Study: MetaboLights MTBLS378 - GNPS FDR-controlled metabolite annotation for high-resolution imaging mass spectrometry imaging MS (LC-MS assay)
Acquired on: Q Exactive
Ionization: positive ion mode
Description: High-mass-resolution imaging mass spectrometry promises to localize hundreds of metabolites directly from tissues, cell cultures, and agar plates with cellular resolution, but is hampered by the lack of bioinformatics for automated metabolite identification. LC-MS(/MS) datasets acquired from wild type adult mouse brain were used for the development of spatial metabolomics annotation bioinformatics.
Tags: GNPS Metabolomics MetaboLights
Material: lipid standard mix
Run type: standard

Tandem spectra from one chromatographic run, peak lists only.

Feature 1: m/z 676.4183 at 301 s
peak	mass/charge	RA
1	676.4202	100
2	658.4103	14
3	569.2624	8
4	552.4276	7
5	497.6067	9
6	436.9484	10
7	265.1979	7
8	235.2415	7
9	199.7628	7
10	197.7631	7
11	184.0741	8
12	110.8501	7
13	72.0188	44
14	62.0888	6

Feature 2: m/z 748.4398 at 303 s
peak	mass/charge	RA
1	748.4388	100
2	730.4360	10
3	723.5305	3
4	184.0749	11
5	132.9866	2
6	124.8679	2
7	92.0110	2

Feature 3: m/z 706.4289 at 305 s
peak	mass/charge	RA
1	706.4282	100
2	688.4100	12
3	301.0686	5
4	183.0354	6
5	175.9947	5

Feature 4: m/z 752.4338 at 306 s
peak	mass/charge	RA
1	752.4359	100
2	734.4282	7
3	395.7858	4
4	322.0779	4
5	248.7693	4
6	246.7641	4
7	184.0744	18
8	71.0540	4
9	53.8915	3
10	53.0476	3

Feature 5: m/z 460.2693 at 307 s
peak	mass/charge	RA
1	460.2697	100
2	415.2119	83
3	119.0859	22

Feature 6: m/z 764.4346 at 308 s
peak	mass/charge	RA
1	764.4366	100
2	746.4229	15
3	723.6249	4
4	693.1151	3
5	598.5198	3
6	375.9915	3
7	233.7711	3
8	212.1543	3
9	184.0738	16
10	176.0584	3
11	110.1270	2

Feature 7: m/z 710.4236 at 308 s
peak	mass/charge	RA
1	710.4230	100
2	692.4125	4
3	678.6638	3
4	592.1127	3
5	415.4496	3
6	389.4363	3
7	184.0743	15
8	159.9592	3
9	122.9497	2

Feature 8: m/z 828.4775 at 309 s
peak	mass/charge	RA
1	828.4780	100
2	810.4660	12
3	723.5222	3
4	443.2506	3
5	226.0456	2
6	225.2156	2
7	211.7764	2
8	176.0385	2
9	124.8393	2
10	85.0018	2

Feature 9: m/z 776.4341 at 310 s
peak	mass/charge	RA
1	759.4254	82
2	723.6575	26
3	411.8663	19
4	353.0697	18
5	227.7618	17
6	184.0741	100
7	169.0643	18
8	110.8617	20
9	95.1184	15

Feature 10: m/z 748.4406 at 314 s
peak	mass/charge	RA
1	748.4385	100
2	730.4313	9
3	723.5759	3
4	550.0001	2
5	499.7731	2
6	457.1153	2
7	350.9732	2
8	270.9278	2
9	200.1787	2
10	184.0745	11
11	62.9288	1

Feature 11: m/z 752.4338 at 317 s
peak	mass/charge	RA
1	752.4337	100
2	734.4245	8
3	713.8427	5
4	547.7673	6
5	334.0690	5
6	273.1670	5
7	184.0743	21
8	154.8599	5
9	117.8901	5
10	60.0095	4

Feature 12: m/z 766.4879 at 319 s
peak	mass/charge	RA
1	723.8062	100
2	719.9570	65
3	680.0195	58
4	649.4113	58
5	390.0801	52
6	373.7213	56
7	278.1185	66
8	200.1703	51
9	184.0735	94
10	147.0642	43
11	66.9961	45

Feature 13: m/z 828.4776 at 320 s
peak	mass/charge	RA
1	828.4787	100
2	810.4611	13
3	723.5654	5
4	386.9860	2
5	295.0978	3
6	219.1891	3
7	141.0927	2
8	85.9193	2

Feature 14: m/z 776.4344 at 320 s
peak	mass/charge	RA
1	776.4338	100
2	771.3939	2
3	758.4266	13
4	742.4282	5
5	723.8809	2
6	668.6918	1
7	648.3823	1
8	507.9903	1
9	184.0734	14
10	116.9779	1
11	86.1209	1

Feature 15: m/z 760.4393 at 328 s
peak	mass/charge	RA
1	743.4326	100
2	723.7876	28
3	723.6669	18
4	563.8636	18
5	358.0216	19
6	160.0918	16
7	105.8773	17

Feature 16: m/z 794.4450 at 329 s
peak	mass/charge	RA
1	794.4474	100
2	776.4337	15
3	723.7446	4
4	723.6321	4
5	694.3808	3
6	634.5491	3
7	618.8627	3
8	460.3189	3
9	424.0030	3
10	229.0294	3
11	205.2441	3
12	184.0741	16

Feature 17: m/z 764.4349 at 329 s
peak	mass/charge	RA
1	764.4364	100
2	746.4301	13
3	371.3671	4
4	367.8718	3
5	247.9609	3
6	214.0197	3
7	184.0742	18
8	95.9972	3
9	68.9116	2

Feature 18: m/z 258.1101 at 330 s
peak	mass/charge	RA
1	258.1105	100
2	104.1075	99
3	71.2097	22
4	71.2057	4

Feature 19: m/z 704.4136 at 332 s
peak	mass/charge	RA
1	704.4166	100
2	611.7545	6
3	577.4805	6
4	344.8928	5
5	206.0417	5
6	164.1782	5
7	64.0159	4
8	62.0401	4

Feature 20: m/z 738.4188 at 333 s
peak	mass/charge	RA
1	738.4199	100
2	723.4164	1
3	720.4147	6
4	704.4169	2
5	620.3152	1
6	608.3151	2
7	582.3035	1
8	292.8185	1
9	200.2137	1
10	184.0733	16
11	88.0846	1
12	71.0887	10
13	71.0855	2

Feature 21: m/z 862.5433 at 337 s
peak	mass/charge	RA
1	862.5427	100
2	844.5391	10
3	826.5280	5
4	778.9572	2
5	723.5736	2
6	184.0739	2
7	103.9388	1
8	75.9671	1

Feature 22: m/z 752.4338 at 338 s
peak	mass/charge	RA
1	752.4327	100
2	747.7228	8
3	441.4915	7
4	334.7850	8
5	263.9932	8
6	233.9518	6
7	224.8547	6
8	184.0735	15
9	71.0690	79
10	71.0657	12

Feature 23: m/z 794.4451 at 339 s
peak	mass/charge	RA
1	794.4454	100
2	776.4355	18
3	760.4367	9
4	723.5547	4
5	345.9546	3
6	184.0744	14

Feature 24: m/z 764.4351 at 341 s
peak	mass/charge	RA
1	764.4391	100
2	746.4258	16
3	723.4969	4
4	438.6613	3
5	407.0015	3
6	381.2621	4
7	378.9421	3
8	184.0735	23
9	136.9997	3

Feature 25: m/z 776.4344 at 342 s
peak	mass/charge	RA
1	776.4353	100
2	758.4202	13
3	742.4395	2
4	723.7530	2
5	594.6134	1
6	344.9500	1
7	340.8886	1
8	250.1470	2
9	184.0732	15
10	123.9572	1
11	55.0205	1

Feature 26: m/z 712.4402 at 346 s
peak	mass/charge	RA
1	251.9183	62
2	234.1358	56
3	184.0743	100
4	115.0519	49
5	113.8701	51
6	54.9833	49

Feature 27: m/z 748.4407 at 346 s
peak	mass/charge	RA
1	748.4387	100
2	730.4311	10
3	723.8104	2
4	723.6815	3
5	203.0355	2
6	184.0739	7
7	179.8808	2
8	157.9712	2
9	56.8956	1

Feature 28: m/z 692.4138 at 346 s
peak	mass/charge	RA
1	692.4126	100
2	674.4071	33
3	250.3268	4
4	205.7230	3
5	184.0738	19
6	133.4315	3
7	76.1576	2
8	72.1206	2

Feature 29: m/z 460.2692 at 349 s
peak	mass/charge	RA
1	460.2665	75
2	435.0665	6
3	415.2119	100
4	325.7733	5
5	281.1400	27
6	280.7536	5
7	184.0737	7
8	155.9330	4
9	125.0247	4
10	119.0862	22
11	52.9246	4

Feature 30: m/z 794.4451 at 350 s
peak	mass/charge	RA
1	794.4439	100
2	776.4296	15
3	723.6405	4
4	475.0786	3
5	431.4164	3
6	368.2553	4
7	346.9093	4
8	323.1986	4
9	292.2323	4
10	201.8612	3
11	184.0737	21
12	180.9811	3
13	73.0226	5
14	73.0194	4
